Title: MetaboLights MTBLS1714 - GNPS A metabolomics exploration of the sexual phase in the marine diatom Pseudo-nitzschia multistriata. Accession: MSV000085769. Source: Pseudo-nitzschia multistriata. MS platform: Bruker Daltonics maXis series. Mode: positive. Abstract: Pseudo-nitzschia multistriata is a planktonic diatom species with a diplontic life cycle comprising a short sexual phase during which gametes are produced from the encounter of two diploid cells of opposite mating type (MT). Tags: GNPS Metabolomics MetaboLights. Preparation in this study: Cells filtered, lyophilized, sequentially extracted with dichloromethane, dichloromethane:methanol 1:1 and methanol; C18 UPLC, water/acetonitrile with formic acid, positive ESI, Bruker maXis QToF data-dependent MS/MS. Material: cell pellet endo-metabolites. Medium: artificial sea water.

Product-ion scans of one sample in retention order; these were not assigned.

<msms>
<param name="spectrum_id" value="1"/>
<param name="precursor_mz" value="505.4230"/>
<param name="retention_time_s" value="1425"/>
<ms2>
<Peak mz="503.4085" height="5"/>
<Peak mz="503.4428" height="8"/>
<Peak mz="505.4223" height="100"/>
</ms2>
</msms>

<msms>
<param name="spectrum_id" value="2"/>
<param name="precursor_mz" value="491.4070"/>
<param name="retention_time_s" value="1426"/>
<ms2>
<Peak mz="491.4070" height="100"/>
</ms2>
</msms>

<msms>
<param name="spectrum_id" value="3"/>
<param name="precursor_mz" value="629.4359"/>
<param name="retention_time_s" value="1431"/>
<ms2>
<Peak mz="90.9768" height="10"/>
<Peak mz="561.4488" height="100"/>
<Peak mz="562.4519" height="38"/>
<Peak mz="563.4552" height="6"/>
<Peak mz="627.5316" height="7"/>
</ms2>
</msms>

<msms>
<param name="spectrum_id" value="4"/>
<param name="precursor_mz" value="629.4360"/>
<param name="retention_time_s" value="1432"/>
<ms2>
<Peak mz="90.9767" height="13"/>
<Peak mz="561.4488" height="100"/>
<Peak mz="562.4532" height="36"/>
<Peak mz="563.4567" height="5"/>
<Peak mz="627.5323" height="4"/>
</ms2>
</msms>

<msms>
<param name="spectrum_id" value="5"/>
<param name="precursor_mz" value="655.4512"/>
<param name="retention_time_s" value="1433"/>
<ms2>
<Peak mz="90.9769" height="10"/>
<Peak mz="587.4648" height="100"/>
<Peak mz="588.4684" height="36"/>
<Peak mz="589.4722" height="7"/>
</ms2>
</msms>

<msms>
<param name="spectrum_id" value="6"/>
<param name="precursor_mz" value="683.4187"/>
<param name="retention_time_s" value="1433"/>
<ms2>
<Peak mz="683.4195" height="100"/>
<Peak mz="683.4641" height="3"/>
</ms2>
</msms>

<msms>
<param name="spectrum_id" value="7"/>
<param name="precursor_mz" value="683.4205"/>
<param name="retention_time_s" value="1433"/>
<ms2>
<Peak mz="683.4207" height="100"/>
<Peak mz="683.5514" height="2"/>
</ms2>
</msms>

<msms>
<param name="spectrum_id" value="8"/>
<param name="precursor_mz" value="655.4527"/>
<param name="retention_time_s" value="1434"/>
<ms2>
<Peak mz="90.9770" height="12"/>
<Peak mz="587.4645" height="100"/>
<Peak mz="588.4680" height="39"/>
<Peak mz="589.4705" height="8"/>
</ms2>
</msms>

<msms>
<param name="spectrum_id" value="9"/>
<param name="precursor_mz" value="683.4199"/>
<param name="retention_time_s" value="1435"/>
<ms2>
<Peak mz="683.4199" height="100"/>
<Peak mz="683.5439" height="3"/>
</ms2>
</msms>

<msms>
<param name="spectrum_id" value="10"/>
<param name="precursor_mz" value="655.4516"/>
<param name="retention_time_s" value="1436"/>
<ms2>
<Peak mz="90.9769" height="10"/>
<Peak mz="587.4644" height="100"/>
<Peak mz="588.4677" height="38"/>
<Peak mz="589.4685" height="7"/>
<Peak mz="653.5436" height="2"/>
</ms2>
</msms>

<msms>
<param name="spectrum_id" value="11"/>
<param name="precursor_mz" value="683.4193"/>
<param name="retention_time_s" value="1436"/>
<ms2>
<Peak mz="595.3755" height="1"/>
<Peak mz="636.4506" height="1"/>
<Peak mz="683.4196" height="100"/>
</ms2>
</msms>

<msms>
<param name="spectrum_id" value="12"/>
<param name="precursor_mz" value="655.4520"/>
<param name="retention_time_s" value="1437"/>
<ms2>
<Peak mz="90.9764" height="11"/>
<Peak mz="587.4634" height="100"/>
<Peak mz="588.4667" height="35"/>
<Peak mz="589.4691" height="4"/>
<Peak mz="653.5436" height="3"/>
</ms2>
</msms>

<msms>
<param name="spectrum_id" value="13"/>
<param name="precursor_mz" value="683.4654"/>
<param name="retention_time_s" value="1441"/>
<ms2>
<Peak mz="432.2998" height="6"/>
<Peak mz="595.3763" height="61"/>
<Peak mz="596.3804" height="28"/>
<Peak mz="597.3831" height="5"/>
<Peak mz="613.4804" height="18"/>
<Peak mz="614.4841" height="11"/>
<Peak mz="621.4287" height="20"/>
<Peak mz="622.4311" height="6"/>
<Peak mz="636.4522" height="100"/>
<Peak mz="637.4556" height="47"/>
<Peak mz="638.4563" height="11"/>
</ms2>
</msms>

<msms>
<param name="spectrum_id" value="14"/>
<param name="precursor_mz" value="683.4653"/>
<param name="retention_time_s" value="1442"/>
<ms2>
<Peak mz="432.3017" height="5"/>
<Peak mz="595.3762" height="48"/>
<Peak mz="596.3802" height="25"/>
<Peak mz="597.3815" height="5"/>
<Peak mz="613.4819" height="10"/>
<Peak mz="614.4846" height="7"/>
<Peak mz="621.4282" height="14"/>
<Peak mz="622.4304" height="8"/>
<Peak mz="636.4519" height="100"/>
<Peak mz="637.4556" height="37"/>
<Peak mz="638.4589" height="7"/>
</ms2>
</msms>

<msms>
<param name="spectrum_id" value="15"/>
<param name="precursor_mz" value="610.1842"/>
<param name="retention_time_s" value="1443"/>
<ms2>
<Peak mz="73.0469" height="46"/>
<Peak mz="147.0653" height="11"/>
<Peak mz="149.0453" height="10"/>
<Peak mz="221.0850" height="35"/>
<Peak mz="239.0950" height="11"/>
<Peak mz="266.9995" height="18"/>
<Peak mz="268.9785" height="8"/>
<Peak mz="281.0517" height="18"/>
<Peak mz="285.0103" height="10"/>
<Peak mz="299.0624" height="10"/>
<Peak mz="355.0705" height="100"/>
<Peak mz="356.0715" height="29"/>
<Peak mz="357.0681" height="16"/>
<Peak mz="384.9530" height="8"/>
</ms2>
</msms>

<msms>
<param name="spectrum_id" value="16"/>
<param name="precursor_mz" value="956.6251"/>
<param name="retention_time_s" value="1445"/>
<ms2>
<Peak mz="430.2163" height="13"/>
<Peak mz="457.2382" height="18"/>
<Peak mz="460.2256" height="19"/>
<Peak mz="485.2335" height="22"/>
<Peak mz="487.2124" height="18"/>
<Peak mz="515.2435" height="15"/>
<Peak mz="531.2368" height="13"/>
<Peak mz="591.2593" height="49"/>
<Peak mz="592.2621" height="23"/>
<Peak mz="678.3263" height="31"/>
<Peak mz="679.3300" height="13"/>
<Peak mz="869.5560" height="19"/>
<Peak mz="870.5596" height="15"/>
<Peak mz="956.6246" height="100"/>
</ms2>
</msms>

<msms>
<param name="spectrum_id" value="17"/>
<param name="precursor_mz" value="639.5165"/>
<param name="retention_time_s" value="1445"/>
<ms2>
<Peak mz="637.5525" height="4"/>
<Peak mz="639.5164" height="100"/>
</ms2>
</msms>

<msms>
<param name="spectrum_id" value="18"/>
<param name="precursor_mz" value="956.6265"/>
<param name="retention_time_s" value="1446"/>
<ms2>
<Peak mz="457.2385" height="14"/>
<Peak mz="460.2240" height="20"/>
<Peak mz="485.2328" height="17"/>
<Peak mz="486.2359" height="14"/>
<Peak mz="487.2115" height="17"/>
<Peak mz="503.2442" height="10"/>
<Peak mz="515.2440" height="13"/>
<Peak mz="591.2596" height="54"/>
<Peak mz="592.2640" height="20"/>
<Peak mz="678.3281" height="31"/>
<Peak mz="679.3307" height="13"/>
<Peak mz="869.5549" height="17"/>
<Peak mz="870.5604" height="12"/>
<Peak mz="956.6246" height="100"/>
</ms2>
</msms>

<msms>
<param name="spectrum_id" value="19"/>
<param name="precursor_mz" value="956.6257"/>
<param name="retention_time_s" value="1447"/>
<ms2>
<Peak mz="457.2384" height="16"/>
<Peak mz="460.2245" height="15"/>
<Peak mz="485.2330" height="18"/>
<Peak mz="487.2130" height="12"/>
<Peak mz="503.2417" height="12"/>
<Peak mz="531.2358" height="13"/>
<Peak mz="560.2396" height="11"/>
<Peak mz="591.2589" height="61"/>
<Peak mz="592.2622" height="20"/>
<Peak mz="678.3275" height="29"/>
<Peak mz="679.3305" height="17"/>
<Peak mz="869.5563" height="18"/>
<Peak mz="870.5576" height="10"/>
<Peak mz="956.6248" height="100"/>
</ms2>
</msms>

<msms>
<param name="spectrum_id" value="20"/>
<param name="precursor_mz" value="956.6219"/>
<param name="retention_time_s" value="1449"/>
<ms2>
<Peak mz="444.2289" height="12"/>
<Peak mz="457.2377" height="15"/>
<Peak mz="460.2249" height="19"/>
<Peak mz="461.2307" height="12"/>
<Peak mz="485.2322" height="17"/>
<Peak mz="487.2104" height="14"/>
<Peak mz="503.2424" height="11"/>
<Peak mz="515.2424" height="13"/>
<Peak mz="591.2587" height="56"/>
<Peak mz="592.2621" height="24"/>
<Peak mz="678.3273" height="33"/>
<Peak mz="679.3294" height="14"/>
<Peak mz="869.5546" height="15"/>
<Peak mz="956.6234" height="100"/>
</ms2>
</msms>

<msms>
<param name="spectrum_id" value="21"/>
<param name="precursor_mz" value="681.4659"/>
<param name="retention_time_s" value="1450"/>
<ms2>
<Peak mz="90.9765" height="7"/>
<Peak mz="595.3770" height="5"/>
<Peak mz="613.4800" height="100"/>
<Peak mz="614.4832" height="45"/>
<Peak mz="615.4844" height="8"/>
<Peak mz="636.4510" height="14"/>
</ms2>
</msms>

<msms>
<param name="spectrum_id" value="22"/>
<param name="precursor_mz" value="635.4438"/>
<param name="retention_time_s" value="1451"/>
<ms2>
<Peak mz="226.9512" height="5"/>
<Peak mz="228.1119" height="2"/>
<Peak mz="228.1492" height="3"/>
<Peak mz="243.1354" height="3"/>
<Peak mz="359.2200" height="3"/>
<Peak mz="430.2840" height="8"/>
<Peak mz="431.2863" height="3"/>
<Peak mz="579.3813" height="15"/>
<Peak mz="580.3853" height="6"/>
<Peak mz="581.3895" height="2"/>
<Peak mz="605.3966" height="13"/>
<Peak mz="606.3986" height="5"/>
<Peak mz="633.4542" height="3"/>
<Peak mz="635.4436" height="100"/>
</ms2>
</msms>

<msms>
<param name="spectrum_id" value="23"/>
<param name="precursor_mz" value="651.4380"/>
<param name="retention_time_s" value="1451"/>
<ms2>
<Peak mz="651.4377" height="100"/>
</ms2>
</msms>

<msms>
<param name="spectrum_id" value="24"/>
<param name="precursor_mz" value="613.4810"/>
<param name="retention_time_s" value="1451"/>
<ms2>
<Peak mz="357.2392" height="5"/>
<Peak mz="611.5353" height="14"/>
<Peak mz="613.4798" height="100"/>
</ms2>
</msms>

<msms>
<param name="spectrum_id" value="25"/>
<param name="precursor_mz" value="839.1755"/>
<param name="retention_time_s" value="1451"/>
<ms2>
<Peak mz="73.0469" height="4"/>
<Peak mz="355.0714" height="2"/>
<Peak mz="356.0721" height="2"/>
<Peak mz="430.9151" height="2"/>
<Peak mz="839.1744" height="100"/>
</ms2>
</msms>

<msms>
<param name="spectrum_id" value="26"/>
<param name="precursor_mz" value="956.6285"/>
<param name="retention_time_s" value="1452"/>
<ms2>
<Peak mz="444.2292" height="13"/>
<Peak mz="457.2375" height="16"/>
<Peak mz="460.2245" height="19"/>
<Peak mz="485.2328" height="20"/>
<Peak mz="487.2112" height="14"/>
<Peak mz="503.2435" height="13"/>
<Peak mz="515.2433" height="15"/>
<Peak mz="591.2590" height="59"/>
<Peak mz="592.2620" height="23"/>
<Peak mz="678.3276" height="27"/>
<Peak mz="679.3296" height="13"/>
<Peak mz="869.5548" height="18"/>
<Peak mz="870.5580" height="12"/>
<Peak mz="956.6241" height="100"/>
</ms2>
</msms>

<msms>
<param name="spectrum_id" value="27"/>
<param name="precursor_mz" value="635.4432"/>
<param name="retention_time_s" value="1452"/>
<ms2>
<Peak mz="226.9513" height="2"/>
<Peak mz="228.1121" height="2"/>
<Peak mz="228.1486" height="3"/>
<Peak mz="243.1359" height="5"/>
<Peak mz="430.2842" height="13"/>
<Peak mz="431.2878" height="4"/>
<Peak mz="579.3802" height="24"/>
<Peak mz="580.3837" height="10"/>
<Peak mz="581.3882" height="2"/>
<Peak mz="605.3961" height="14"/>
<Peak mz="606.3989" height="6"/>
<Peak mz="607.4025" height="1"/>
<Peak mz="620.4179" height="1"/>
<Peak mz="635.4429" height="100"/>
</ms2>
</msms>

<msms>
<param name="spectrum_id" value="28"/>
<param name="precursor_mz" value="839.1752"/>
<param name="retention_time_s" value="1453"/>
<ms2>
<Peak mz="73.0471" height="2"/>
<Peak mz="90.9765" height="2"/>
<Peak mz="207.0315" height="2"/>
<Peak mz="226.1587" height="2"/>
<Peak mz="226.9511" height="2"/>
<Peak mz="356.0698" height="1"/>
<Peak mz="357.0680" height="2"/>
<Peak mz="839.1743" height="100"/>
</ms2>
</msms>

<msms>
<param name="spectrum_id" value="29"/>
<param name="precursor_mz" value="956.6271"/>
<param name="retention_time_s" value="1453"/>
<ms2>
<Peak mz="457.2391" height="21"/>
<Peak mz="458.2449" height="14"/>
<Peak mz="460.2246" height="23"/>
<Peak mz="485.2324" height="24"/>
<Peak mz="487.2122" height="16"/>
<Peak mz="503.2441" height="16"/>
<Peak mz="515.2437" height="15"/>
<Peak mz="560.2403" height="15"/>
<Peak mz="591.2592" height="69"/>
<Peak mz="592.2632" height="30"/>
<Peak mz="678.3285" height="35"/>
<Peak mz="679.3321" height="16"/>
<Peak mz="869.5576" height="20"/>
<Peak mz="956.6260" height="100"/>
</ms2>
</msms>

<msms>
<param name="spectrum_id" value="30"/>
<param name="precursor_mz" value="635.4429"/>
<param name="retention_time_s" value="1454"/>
<ms2>
<Peak mz="226.9521" height="2"/>
<Peak mz="228.1116" height="2"/>
<Peak mz="228.1490" height="4"/>
<Peak mz="243.1358" height="5"/>
<Peak mz="430.2843" height="13"/>
<Peak mz="431.2883" height="4"/>
<Peak mz="575.3494" height="1"/>
<Peak mz="579.3809" height="25"/>
<Peak mz="580.3845" height="10"/>
<Peak mz="581.3871" height="2"/>
<Peak mz="605.3961" height="13"/>
<Peak mz="606.3988" height="6"/>
<Peak mz="607.4031" height="1"/>
<Peak mz="635.4436" height="100"/>
</ms2>
</msms>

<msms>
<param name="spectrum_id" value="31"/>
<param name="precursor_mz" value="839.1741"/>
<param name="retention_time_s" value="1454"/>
<ms2>
<Peak mz="73.0466" height="1"/>
<Peak mz="90.9762" height="2"/>
<Peak mz="226.1592" height="2"/>
<Peak mz="226.9517" height="2"/>
<Peak mz="281.0513" height="1"/>
<Peak mz="355.0696" height="1"/>
<Peak mz="356.0696" height="1"/>
<Peak mz="357.0670" height="2"/>
<Peak mz="839.1750" height="100"/>
</ms2>
</msms>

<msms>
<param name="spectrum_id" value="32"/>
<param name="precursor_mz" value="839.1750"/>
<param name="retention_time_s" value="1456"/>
<ms2>
<Peak mz="73.0466" height="1"/>
<Peak mz="175.1232" height="4"/>
<Peak mz="208.0336" height="1"/>
<Peak mz="226.1600" height="1"/>
<Peak mz="355.0723" height="1"/>
<Peak mz="356.0712" height="1"/>
<Peak mz="357.0677" height="1"/>
<Peak mz="839.1757" height="100"/>
</ms2>
</msms>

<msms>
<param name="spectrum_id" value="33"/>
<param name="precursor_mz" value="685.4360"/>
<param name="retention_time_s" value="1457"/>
<ms2>
<Peak mz="685.4357" height="100"/>
</ms2>
</msms>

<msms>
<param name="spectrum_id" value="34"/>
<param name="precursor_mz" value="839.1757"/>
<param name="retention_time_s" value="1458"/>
<ms2>
<Peak mz="73.0469" height="2"/>
<Peak mz="146.0840" height="2"/>
<Peak mz="173.0787" height="4"/>
<Peak mz="175.1231" height="21"/>
<Peak mz="176.1263" height="5"/>
<Peak mz="176.1434" height="4"/>
<Peak mz="178.1592" height="6"/>
<Peak mz="357.0663" height="2"/>
<Peak mz="839.1754" height="100"/>
</ms2>
</msms>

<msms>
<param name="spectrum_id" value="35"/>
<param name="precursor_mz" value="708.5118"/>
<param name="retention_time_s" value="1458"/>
<ms2>
<Peak mz="251.0467" height="15"/>
<Peak mz="327.0787" height="100"/>
<Peak mz="328.0814" height="18"/>
<Peak mz="383.1422" height="18"/>
<Peak mz="439.2048" height="7"/>
<Peak mz="495.2646" height="12"/>
<Peak mz="551.3286" height="31"/>
<Peak mz="552.3324" height="15"/>
<Peak mz="607.3907" height="62"/>
<Peak mz="608.3943" height="29"/>
<Peak mz="609.3984" height="6"/>
<Peak mz="663.4541" height="61"/>
<Peak mz="664.4567" height="29"/>
<Peak mz="665.4598" height="6"/>
</ms2>
</msms>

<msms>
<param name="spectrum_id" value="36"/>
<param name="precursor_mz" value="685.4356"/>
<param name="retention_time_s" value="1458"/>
<ms2>
<Peak mz="685.4359" height="100"/>
<Peak mz="685.8008" height="1"/>
</ms2>
</msms>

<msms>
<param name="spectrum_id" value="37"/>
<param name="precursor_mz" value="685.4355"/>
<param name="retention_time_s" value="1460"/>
<ms2>
<Peak mz="685.4362" height="100"/>
<Peak mz="685.8011" height="1"/>
</ms2>
</msms>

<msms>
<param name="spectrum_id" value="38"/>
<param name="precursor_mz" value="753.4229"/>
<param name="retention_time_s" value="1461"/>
<ms2>
<Peak mz="81.0696" height="3"/>
<Peak mz="88.1121" height="3"/>
<Peak mz="94.0654" height="9"/>
<Peak mz="495.2932" height="5"/>
<Peak mz="497.3087" height="4"/>
<Peak mz="685.4368" height="71"/>
<Peak mz="686.4399" height="30"/>
<Peak mz="687.4426" height="7"/>
<Peak mz="751.5342" height="100"/>
</ms2>
</msms>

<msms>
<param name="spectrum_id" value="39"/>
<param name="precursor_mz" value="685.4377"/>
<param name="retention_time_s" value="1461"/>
<ms2>
<Peak mz="685.4352" height="100"/>
<Peak mz="685.7954" height="1"/>
</ms2>
</msms>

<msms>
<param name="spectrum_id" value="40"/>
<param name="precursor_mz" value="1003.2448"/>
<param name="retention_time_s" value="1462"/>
<ms2>
<Peak mz="73.0468" height="2"/>
<Peak mz="207.0335" height="1"/>
<Peak mz="266.9997" height="1"/>
<Peak mz="281.0522" height="1"/>
<Peak mz="282.0513" height="1"/>
<Peak mz="341.2660" height="2"/>
<Peak mz="355.0698" height="1"/>
<Peak mz="356.0703" height="1"/>
<Peak mz="357.0673" height="1"/>
<Peak mz="371.1006" height="1"/>
<Peak mz="372.1029" height="1"/>
<Peak mz="430.0891" height="1"/>
<Peak mz="431.0871" height="1"/>
<Peak mz="1003.2433" height="100"/>
</ms2>
</msms>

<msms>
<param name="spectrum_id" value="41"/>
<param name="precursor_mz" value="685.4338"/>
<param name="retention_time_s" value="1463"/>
<ms2>
<Peak mz="685.4348" height="100"/>
<Peak mz="685.8022" height="1"/>
</ms2>
</msms>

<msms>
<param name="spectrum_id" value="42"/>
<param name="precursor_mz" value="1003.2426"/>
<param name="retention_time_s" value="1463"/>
<ms2>
<Peak mz="73.0468" height="3"/>
<Peak mz="207.0322" height="1"/>
<Peak mz="266.9992" height="1"/>
<Peak mz="281.0513" height="1"/>
<Peak mz="282.0523" height="1"/>
<Peak mz="283.0487" height="1"/>
<Peak mz="341.2664" height="1"/>
<Peak mz="355.0704" height="2"/>
<Peak mz="356.0704" height="1"/>
<Peak mz="357.0686" height="1"/>
<Peak mz="371.1030" height="1"/>
<Peak mz="373.0998" height="1"/>
<Peak mz="429.0907" height="1"/>
<Peak mz="1003.2432" height="100"/>
</ms2>
</msms>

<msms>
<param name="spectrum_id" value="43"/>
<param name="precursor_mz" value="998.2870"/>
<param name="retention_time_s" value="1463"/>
<ms2>
<Peak mz="73.0467" height="74"/>
<Peak mz="207.0320" height="31"/>
<Peak mz="223.0639" height="19"/>
<Peak mz="265.0200" height="17"/>
<Peak mz="266.9990" height="38"/>
<Peak mz="281.0513" height="53"/>
<Peak mz="285.0099" height="15"/>
<Peak mz="299.0624" height="26"/>
<Peak mz="341.0177" height="28"/>
<Peak mz="355.0701" height="100"/>
<Peak mz="356.0708" height="28"/>
<Peak mz="371.1012" height="60"/>
<Peak mz="372.1030" height="21"/>
<Peak mz="429.0887" height="42"/>
</ms2>
</msms>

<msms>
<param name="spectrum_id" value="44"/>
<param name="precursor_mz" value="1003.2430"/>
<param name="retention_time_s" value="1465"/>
<ms2>
<Peak mz="73.0468" height="2"/>
<Peak mz="207.0318" height="1"/>
<Peak mz="281.0514" height="1"/>
<Peak mz="282.0515" height="1"/>
<Peak mz="283.0492" height="1"/>
<Peak mz="341.0187" height="1"/>
<Peak mz="355.0695" height="1"/>
<Peak mz="356.0703" height="1"/>
<Peak mz="357.0680" height="1"/>
<Peak mz="371.1031" height="1"/>
<Peak mz="372.1014" height="1"/>
<Peak mz="373.0985" height="1"/>
<Peak mz="431.0862" height="1"/>
<Peak mz="1003.2432" height="100"/>
</ms2>
</msms>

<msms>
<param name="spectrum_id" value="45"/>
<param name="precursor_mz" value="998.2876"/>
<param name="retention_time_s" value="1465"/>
<ms2>
<Peak mz="73.0468" height="65"/>
<Peak mz="207.0323" height="32"/>
<Peak mz="223.0638" height="19"/>
<Peak mz="225.0431" height="18"/>
<Peak mz="266.9987" height="39"/>
<Peak mz="281.0512" height="45"/>
<Peak mz="299.0620" height="26"/>
<Peak mz="341.0181" height="26"/>
<Peak mz="355.0702" height="100"/>
<Peak mz="356.0713" height="26"/>
<Peak mz="357.0666" height="17"/>
<Peak mz="371.1013" height="48"/>
<Peak mz="372.1017" height="17"/>
<Peak mz="429.0885" height="41"/>
</ms2>
</msms>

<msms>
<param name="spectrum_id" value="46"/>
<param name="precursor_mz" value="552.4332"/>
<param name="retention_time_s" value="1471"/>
<ms2>
<Peak mz="93.0704" height="66"/>
<Peak mz="105.0702" height="89"/>
<Peak mz="107.0859" height="55"/>
<Peak mz="109.1012" height="51"/>
<Peak mz="119.0859" height="100"/>
<Peak mz="121.1015" height="56"/>
<Peak mz="133.1018" height="54"/>
<Peak mz="157.1014" height="53"/>
<Peak mz="169.1014" height="44"/>
<Peak mz="171.1175" height="66"/>
<Peak mz="177.1643" height="49"/>
<Peak mz="183.1166" height="41"/>
<Peak mz="197.1333" height="53"/>
<Peak mz="205.1595" height="48"/>
</ms2>
</msms>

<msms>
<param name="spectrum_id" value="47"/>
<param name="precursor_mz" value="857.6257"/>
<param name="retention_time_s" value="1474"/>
<ms2>
<Peak mz="91.0539" height="4"/>
<Peak mz="226.9526" height="5"/>
<Peak mz="793.6306" height="5"/>
<Peak mz="857.6259" height="100"/>
</ms2>
</msms>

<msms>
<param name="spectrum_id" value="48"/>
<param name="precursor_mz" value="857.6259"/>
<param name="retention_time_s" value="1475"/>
<ms2>
<Peak mz="79.0542" height="4"/>
<Peak mz="91.0542" height="3"/>
<Peak mz="226.9512" height="4"/>
<Peak mz="317.2097" height="5"/>
<Peak mz="603.4018" height="4"/>
<Peak mz="793.6309" height="3"/>
<Peak mz="857.6267" height="100"/>
</ms2>
</msms>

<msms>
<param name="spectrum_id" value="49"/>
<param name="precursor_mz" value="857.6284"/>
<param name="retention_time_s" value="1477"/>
<ms2>
<Peak mz="67.0542" height="3"/>
<Peak mz="91.0543" height="3"/>
<Peak mz="317.2098" height="5"/>
<Peak mz="603.4022" height="4"/>
<Peak mz="793.6315" height="8"/>
<Peak mz="857.6263" height="100"/>
</ms2>
</msms>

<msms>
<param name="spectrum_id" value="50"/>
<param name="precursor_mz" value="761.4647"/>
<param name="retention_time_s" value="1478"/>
<ms2>
<Peak mz="417.2069" height="4"/>
<Peak mz="419.2214" height="4"/>
<Peak mz="431.1867" height="10"/>
<Peak mz="432.1929" height="6"/>
<Peak mz="433.2386" height="11"/>
<Peak mz="434.2418" height="6"/>
<Peak mz="445.2021" height="15"/>
<Peak mz="446.2088" height="13"/>
<Peak mz="447.2169" height="7"/>
<Peak mz="459.2187" height="9"/>
<Peak mz="460.2260" height="11"/>
<Peak mz="461.2329" height="11"/>
<Peak mz="505.2240" height="6"/>
<Peak mz="761.4641" height="100"/>
</ms2>
</msms>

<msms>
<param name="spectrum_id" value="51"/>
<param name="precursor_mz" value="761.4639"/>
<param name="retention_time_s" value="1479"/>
<ms2>
<Peak mz="417.2075" height="5"/>
<Peak mz="431.1865" height="9"/>
<Peak mz="432.1928" height="5"/>
<Peak mz="433.2389" height="11"/>
<Peak mz="434.2439" height="6"/>
<Peak mz="445.2027" height="13"/>
<Peak mz="446.2080" height="10"/>
<Peak mz="447.2166" height="7"/>
<Peak mz="459.2182" height="7"/>
<Peak mz="460.2247" height="13"/>
<Peak mz="461.2323" height="12"/>
<Peak mz="473.2337" height="4"/>
<Peak mz="505.2238" height="6"/>
<Peak mz="761.4641" height="100"/>
</ms2>
</msms>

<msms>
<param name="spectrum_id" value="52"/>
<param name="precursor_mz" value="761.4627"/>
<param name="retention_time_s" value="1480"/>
<ms2>
<Peak mz="417.2072" height="6"/>
<Peak mz="419.2220" height="5"/>
<Peak mz="431.1865" height="13"/>
<Peak mz="432.1918" height="7"/>
<Peak mz="433.2385" height="15"/>
<Peak mz="434.2430" height="7"/>
<Peak mz="445.2019" height="18"/>
<Peak mz="446.2079" height="13"/>
<Peak mz="447.2160" height="10"/>
<Peak mz="459.2181" height="9"/>
<Peak mz="460.2251" height="16"/>
<Peak mz="461.2324" height="14"/>
<Peak mz="505.2230" height="6"/>
<Peak mz="761.4638" height="100"/>
</ms2>
</msms>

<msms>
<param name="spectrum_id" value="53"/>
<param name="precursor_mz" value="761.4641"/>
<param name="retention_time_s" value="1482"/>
<ms2>
<Peak mz="417.2068" height="4"/>
<Peak mz="419.2225" height="4"/>
<Peak mz="431.1865" height="11"/>
<Peak mz="432.1921" height="5"/>
<Peak mz="433.2384" height="11"/>
<Peak mz="434.2435" height="5"/>
<Peak mz="445.2025" height="14"/>
<Peak mz="446.2079" height="10"/>
<Peak mz="447.2166" height="8"/>
<Peak mz="459.2176" height="7"/>
<Peak mz="460.2253" height="13"/>
<Peak mz="461.2327" height="11"/>
<Peak mz="505.2233" height="5"/>
<Peak mz="761.4631" height="100"/>
</ms2>
</msms>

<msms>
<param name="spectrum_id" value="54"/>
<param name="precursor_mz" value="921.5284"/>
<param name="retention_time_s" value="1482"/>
<ms2>
<Peak mz="483.2175" height="7"/>
<Peak mz="523.1867" height="9"/>
<Peak mz="537.2029" height="16"/>
<Peak mz="625.2215" height="100"/>
<Peak mz="626.2244" height="40"/>
<Peak mz="627.2200" height="41"/>
<Peak mz="628.2213" height="11"/>
<Peak mz="642.2227" height="7"/>
<Peak mz="643.2323" height="35"/>
<Peak mz="644.2351" height="16"/>
<Peak mz="645.2318" height="15"/>
<Peak mz="903.5208" height="17"/>
<Peak mz="904.5220" height="13"/>
<Peak mz="905.5193" height="9"/>
</ms2>
</msms>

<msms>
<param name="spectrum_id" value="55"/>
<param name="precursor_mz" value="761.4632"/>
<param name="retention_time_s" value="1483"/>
<ms2>
<Peak mz="417.2071" height="6"/>
<Peak mz="431.1869" height="12"/>
<Peak mz="432.1923" height="7"/>
<Peak mz="433.2387" height="13"/>
<Peak mz="434.2421" height="6"/>
<Peak mz="445.2024" height="17"/>
<Peak mz="446.2083" height="12"/>
<Peak mz="447.2164" height="10"/>
<Peak mz="459.2179" height="8"/>
<Peak mz="460.2253" height="14"/>
<Peak mz="461.2321" height="14"/>
<Peak mz="473.2338" height="5"/>
<Peak mz="505.2233" height="6"/>
<Peak mz="761.4634" height="100"/>
</ms2>
</msms>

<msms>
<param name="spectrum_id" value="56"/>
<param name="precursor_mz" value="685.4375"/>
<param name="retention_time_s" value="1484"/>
<ms2>
<Peak mz="683.5959" height="3"/>
<Peak mz="685.4354" height="100"/>
</ms2>
</msms>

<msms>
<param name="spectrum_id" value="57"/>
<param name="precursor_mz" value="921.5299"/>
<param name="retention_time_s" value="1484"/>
<ms2>
<Peak mz="522.1829" height="7"/>
<Peak mz="523.1869" height="7"/>
<Peak mz="537.2045" height="13"/>
<Peak mz="625.2216" height="100"/>
<Peak mz="626.2250" height="42"/>
<Peak mz="627.2178" height="29"/>
<Peak mz="628.2217" height="10"/>
<Peak mz="643.2316" height="28"/>
<Peak mz="644.2350" height="18"/>
<Peak mz="645.2288" height="11"/>
<Peak mz="903.5201" height="11"/>
<Peak mz="904.5208" height="7"/>
<Peak mz="919.6622" height="11"/>
<Peak mz="921.5282" height="9"/>
</ms2>
</msms>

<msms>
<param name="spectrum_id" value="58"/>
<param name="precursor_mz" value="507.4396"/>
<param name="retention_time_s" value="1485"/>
<ms2>
<Peak mz="505.4614" height="7"/>
<Peak mz="507.4387" height="100"/>
</ms2>
</msms>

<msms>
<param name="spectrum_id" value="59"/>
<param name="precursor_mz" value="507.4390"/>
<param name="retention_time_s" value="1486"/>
<ms2>
<Peak mz="507.3301" height="6"/>
<Peak mz="507.4392" height="100"/>
<Peak mz="507.4748" height="12"/>
</ms2>
</msms>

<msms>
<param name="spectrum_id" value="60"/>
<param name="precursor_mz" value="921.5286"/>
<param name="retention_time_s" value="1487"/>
<ms2>
<Peak mz="493.1778" height="9"/>
<Peak mz="523.1878" height="9"/>
<Peak mz="537.2053" height="15"/>
<Peak mz="625.2217" height="100"/>
<Peak mz="626.2253" height="45"/>
<Peak mz="627.2220" height="36"/>
<Peak mz="628.2234" height="10"/>
<Peak mz="643.2333" height="37"/>
<Peak mz="644.2341" height="14"/>
<Peak mz="645.2297" height="17"/>
<Peak mz="903.5165" height="17"/>
<Peak mz="904.5237" height="12"/>
<Peak mz="905.5189" height="9"/>
<Peak mz="919.6632" height="14"/>
</ms2>
</msms>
